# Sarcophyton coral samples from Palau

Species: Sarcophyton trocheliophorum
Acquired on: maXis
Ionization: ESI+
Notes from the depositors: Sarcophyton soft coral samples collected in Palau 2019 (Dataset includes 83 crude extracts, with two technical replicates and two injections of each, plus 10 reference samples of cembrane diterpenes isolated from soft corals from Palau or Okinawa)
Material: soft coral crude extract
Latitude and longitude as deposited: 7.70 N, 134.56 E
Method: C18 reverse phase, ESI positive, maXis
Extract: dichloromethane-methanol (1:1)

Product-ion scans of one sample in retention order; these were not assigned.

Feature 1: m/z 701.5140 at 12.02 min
peak_list = {293.122: 999, 701.515: 915, 294.126: 128, 359.284: 44, 226.933: 42}

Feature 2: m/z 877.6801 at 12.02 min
peak_list = {877.681: 999, 811.464: 18, 226.932: 15, 158.938: 8, 743.629: 7, 875.691: 6, 216.906: 5}

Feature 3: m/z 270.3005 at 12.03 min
peak_list = {270.300: 999, 186.199: 475, 226.234: 172, 102.094: 60, 268.248: 58, 227.237: 53, 268.207: 37, 204.041: 35, 187.203: 27}

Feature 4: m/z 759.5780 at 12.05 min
peak_list = {759.578: 999, 647.451: 129, 648.452: 54, 757.586: 25, 535.321: 19, 226.935: 14, 649.459: 14, 536.329: 12, 383.356: 7, 621.535: 7, 350.196: 7, 650.468: 6, 349.154: 6, 423.199: 6, 757.394: 6, 756.530: 6, 755.534: 5, 756.586: 5}

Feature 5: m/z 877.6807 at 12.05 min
peak_list = {877.680: 999, 811.469: 51, 812.480: 30, 226.932: 15, 158.938: 14, 831.523: 12, 310.274: 11, 743.621: 10, 875.739: 8, 224.187: 8, 207.973: 7}

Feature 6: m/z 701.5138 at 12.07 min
peak_list = {293.123: 999, 701.513: 710, 294.126: 124}

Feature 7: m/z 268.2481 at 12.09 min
peak_list = {226.234: 999, 186.200: 852, 114.098: 129, 227.235: 120, 268.248: 113, 111.085: 112, 228.236: 91, 137.104: 89, 134.978: 78, 184.185: 75}

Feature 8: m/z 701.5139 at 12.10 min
peak_list = {293.123: 999, 701.515: 804, 294.125: 168, 226.934: 62, 359.285: 37}

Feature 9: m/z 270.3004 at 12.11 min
peak_list = {270.301: 999, 186.199: 344, 226.235: 246, 184.183: 72, 227.236: 56, 102.095: 53, 254.231: 45, 187.205: 44, 268.248: 36, 230.119: 30, 97.066: 28, 156.145: 27, 83.050: 25, 125.071: 25, 213.101: 25, 215.160: 23, 201.094: 22, 204.040: 22}

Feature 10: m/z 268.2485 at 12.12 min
peak_list = {226.234: 999, 186.199: 603, 268.248: 159, 97.068: 136, 184.185: 132, 227.239: 120, 85.066: 98, 102.095: 76, 115.102: 76, 83.047: 73, 170.170: 58, 184.043: 56}

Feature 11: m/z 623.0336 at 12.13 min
peak_list = {623.033: 999, 540.004: 896, 558.015: 329, 477.987: 297, 393.963: 172, 455.982: 171, 475.990: 148, 413.971: 133, 541.005: 101, 415.967: 93, 351.951: 93, 331.943: 90, 353.948: 57, 457.977: 55, 226.932: 51, 291.925: 47, 333.936: 46, 245.921: 45}

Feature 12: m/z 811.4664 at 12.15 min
peak_list = {811.466: 999, 583.250: 119, 555.219: 67, 584.254: 39, 556.219: 35, 589.485: 16, 809.470: 15, 270.970: 14, 226.934: 14, 808.488: 13, 585.241: 13, 587.468: 11, 276.257: 11, 808.634: 11, 685.468: 11, 809.552: 10, 216.899: 10, 688.475: 9, 808.679: 9, 184.051: 8, 744.539: 8, 809.647: 8, 273.161: 7, 807.640: 7, 158.941: 6, 808.948: 6, 743.620: 6, 184.867: 6, 362.258: 6, 229.177: 5, 687.472: 5, 301.200: 5, 329.016: 5}

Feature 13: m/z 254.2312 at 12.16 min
peak_list = {212.218: 999, 254.231: 176, 213.223: 125, 156.151: 89, 97.068: 86, 210.202: 81, 69.031: 80, 126.097: 69, 193.174: 61, 172.066: 61, 83.051: 52, 95.053: 52, 137.102: 50, 84.047: 49, 110.071: 48, 151.123: 46, 129.118: 45, 135.086: 41, 115.024: 39}

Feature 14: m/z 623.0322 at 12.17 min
peak_list = {623.031: 999, 540.003: 851, 558.015: 292, 477.986: 264, 475.990: 187, 415.968: 143, 455.983: 124, 393.963: 121, 413.971: 118, 541.009: 102, 331.943: 94, 351.950: 75, 395.961: 49, 478.986: 48, 353.944: 44, 457.975: 40, 287.934: 40, 99.011: 40}

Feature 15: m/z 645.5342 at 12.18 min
peak_list = {502.494: 999, 520.505: 993, 264.253: 825, 500.479: 674, 518.490: 632, 262.237: 440, 280.249: 438, 521.509: 427, 503.499: 331, 519.493: 231, 501.484: 226, 265.256: 158, 263.241: 95, 281.251: 87, 504.501: 74, 522.512: 54, 627.527: 50, 121.071: 44, 256.244: 44, 97.068: 43, 126.002: 38, 81.033: 37, 83.050: 34, 282.266: 31}

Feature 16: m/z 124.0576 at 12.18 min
peak_list = {124.058: 999, 83.024: 235, 107.032: 96, 121.060: 63, 122.058: 46, 110.050: 40, 65.996: 37, 82.016: 37}

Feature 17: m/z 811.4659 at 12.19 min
peak_list = {811.465: 999, 583.252: 118, 555.219: 81, 809.447: 49, 584.256: 30, 200.932: 27, 226.934: 25, 336.915: 25, 687.481: 19, 158.939: 18, 556.224: 17, 689.496: 17, 270.969: 16, 184.052: 15, 808.491: 14, 301.200: 13, 404.909: 12, 809.557: 9, 808.609: 9, 276.258: 8, 264.916: 8, 329.016: 8, 587.469: 7, 808.542: 7, 585.259: 7, 686.475: 6, 362.919: 6, 743.612: 6, 808.692: 6, 685.460: 6, 451.262: 6, 809.699: 5, 668.603: 5, 744.545: 5, 347.189: 5, 667.602: 5}

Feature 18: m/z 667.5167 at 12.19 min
peak_list = {147.987: 999, 667.515: 791, 560.500: 638, 542.489: 527, 558.484: 446, 665.500: 445, 540.472: 402, 561.503: 264, 543.493: 212, 129.974: 189, 559.487: 171, 541.474: 148, 226.932: 68, 544.493: 48, 562.505: 39, 101.939: 39}

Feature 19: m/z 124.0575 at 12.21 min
peak_list = {124.057: 999, 83.025: 273, 107.028: 149, 84.029: 40, 121.060: 32, 122.065: 27, 81.994: 24, 108.033: 22, 110.053: 17}

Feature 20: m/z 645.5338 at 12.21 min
peak_list = {520.506: 999, 502.495: 963, 518.490: 706, 500.479: 694, 264.253: 651, 262.237: 469, 280.249: 452, 503.498: 420, 521.509: 387, 501.482: 278, 519.494: 242, 265.257: 187, 281.251: 96, 263.239: 94, 522.511: 80, 126.001: 73, 504.500: 63, 256.249: 60, 226.933: 53, 334.298: 51, 95.052: 45, 97.067: 40, 627.522: 39, 135.088: 37, 121.071: 35, 79.018: 34}

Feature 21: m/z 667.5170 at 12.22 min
peak_list = {147.987: 999, 667.516: 647, 560.501: 614, 542.488: 612, 558.485: 477, 665.500: 451, 540.473: 436, 561.503: 240, 543.489: 226, 226.933: 213, 129.974: 204, 559.488: 172, 541.474: 168, 562.505: 55, 158.939: 50, 544.497: 33}

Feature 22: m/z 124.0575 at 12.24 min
peak_list = {124.057: 999, 83.025: 127, 122.066: 58, 101.916: 52, 116.941: 48, 107.034: 44}

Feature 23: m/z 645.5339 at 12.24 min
peak_list = {502.495: 999, 520.506: 977, 264.253: 743, 518.490: 720, 500.479: 689, 262.237: 478, 280.249: 395, 503.498: 393, 521.510: 345, 501.483: 254, 519.493: 244, 265.256: 142, 281.251: 103, 263.240: 97, 522.513: 88, 504.500: 55, 627.522: 50, 256.248: 49, 625.507: 43, 95.052: 36, 135.089: 35, 121.072: 31}

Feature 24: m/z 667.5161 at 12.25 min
peak_list = {147.987: 999, 667.517: 538, 560.500: 493, 542.487: 467, 665.498: 390, 540.472: 382, 558.485: 335, 561.502: 203, 559.486: 192, 129.974: 170, 543.493: 170, 541.476: 141, 622.032: 97, 562.517: 41, 544.500: 30}

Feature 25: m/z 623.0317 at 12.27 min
peak_list = {623.032: 999, 540.003: 833, 477.985: 307, 558.015: 252, 475.988: 177, 393.962: 174, 455.982: 151, 413.971: 114, 415.966: 95, 541.006: 87, 331.942: 73, 351.951: 63, 289.930: 60, 457.978: 54, 269.922: 36}

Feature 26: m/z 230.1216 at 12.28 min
peak_list = {230.122: 999, 124.058: 743, 118.936: 364, 107.028: 364, 148.060: 334, 149.056: 269, 128.933: 154, 116.921: 150, 189.089: 115, 119.943: 111, 100.924: 97, 120.934: 85, 172.061: 60, 117.928: 59, 125.060: 53, 150.931: 50, 122.933: 44, 116.942: 38, 152.928: 38, 135.941: 37, 136.934: 37, 130.933: 34, 121.942: 32, 129.944: 32, 134.937: 30, 65.993: 30, 150.057: 29, 145.926: 25, 163.935: 25, 108.037: 24, 80.014: 22}

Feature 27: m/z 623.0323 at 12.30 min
peak_list = {623.032: 999, 540.004: 907, 477.985: 284, 558.015: 263, 475.990: 180, 455.981: 170, 393.963: 158, 415.964: 118, 413.969: 115, 541.005: 87, 331.945: 83, 351.948: 66, 289.928: 58, 457.978: 55, 478.978: 45, 395.960: 38, 287.934: 38}

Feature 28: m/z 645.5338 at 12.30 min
peak_list = {502.495: 999, 520.504: 890, 500.479: 869, 518.491: 779, 264.253: 663, 262.238: 560, 503.498: 412, 280.249: 397, 519.494: 318, 501.483: 304, 521.508: 274, 265.257: 137, 263.240: 110, 281.253: 104, 256.247: 86, 504.499: 68, 95.051: 56, 522.512: 55, 126.001: 51, 334.299: 49, 245.207: 48, 81.034: 47, 625.506: 45, 627.521: 45, 135.089: 40, 105.038: 37, 644.014: 36, 97.069: 35, 133.072: 34, 642.555: 32}

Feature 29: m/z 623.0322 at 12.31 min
peak_list = {623.031: 999, 540.004: 857, 477.985: 335, 558.014: 248, 393.962: 189, 475.988: 188, 455.982: 171, 415.965: 133, 413.969: 95, 331.943: 91, 541.006: 91, 289.928: 57, 457.977: 57, 351.950: 54, 373.955: 49, 478.983: 45, 333.939: 45, 559.017: 36, 291.927: 36}

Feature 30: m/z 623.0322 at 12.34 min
peak_list = {623.032: 999, 540.004: 837, 477.985: 344, 558.014: 295, 393.962: 187, 475.990: 186, 455.982: 143, 413.969: 123, 415.966: 106, 541.005: 103, 331.943: 97, 351.951: 66, 457.980: 54, 289.930: 54, 353.946: 44, 290.914: 41, 373.955: 39, 395.960: 38, 287.934: 37, 329.944: 35, 478.985: 35}

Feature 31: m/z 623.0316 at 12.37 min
peak_list = {623.032: 999, 540.004: 892, 477.985: 330, 558.016: 288, 393.963: 182, 475.990: 163, 455.982: 156, 413.970: 113, 415.966: 111, 541.004: 106, 331.943: 100, 351.950: 74, 457.980: 48, 289.929: 46, 125.963: 41, 353.946: 40, 290.914: 38}

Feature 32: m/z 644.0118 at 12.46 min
peak_list = {644.012: 999, 518.493: 158, 325.200: 152, 520.502: 130, 262.235: 117, 282.869: 113, 502.496: 113, 341.196: 109, 230.872: 95, 500.476: 95, 248.882: 87, 359.182: 81, 519.487: 73, 246.842: 69, 266.895: 64, 327.218: 63, 602.009: 60, 264.253: 60, 388.181: 52, 214.899: 48, 622.015: 48, 500.718: 47, 222.920: 46, 501.481: 46, 339.182: 43, 582.021: 43}

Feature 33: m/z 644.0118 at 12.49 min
peak_list = {644.009: 999, 325.198: 369, 266.896: 108, 341.199: 105, 326.208: 101, 264.861: 87, 502.486: 80, 520.508: 77, 622.036: 73, 262.237: 58, 327.221: 57, 500.468: 55, 218.902: 53, 248.880: 51, 387.168: 51, 264.253: 44, 633.172: 44, 308.921: 42, 554.770: 41, 282.873: 40, 357.139: 40, 286.903: 40, 338.833: 40, 252.061: 37}
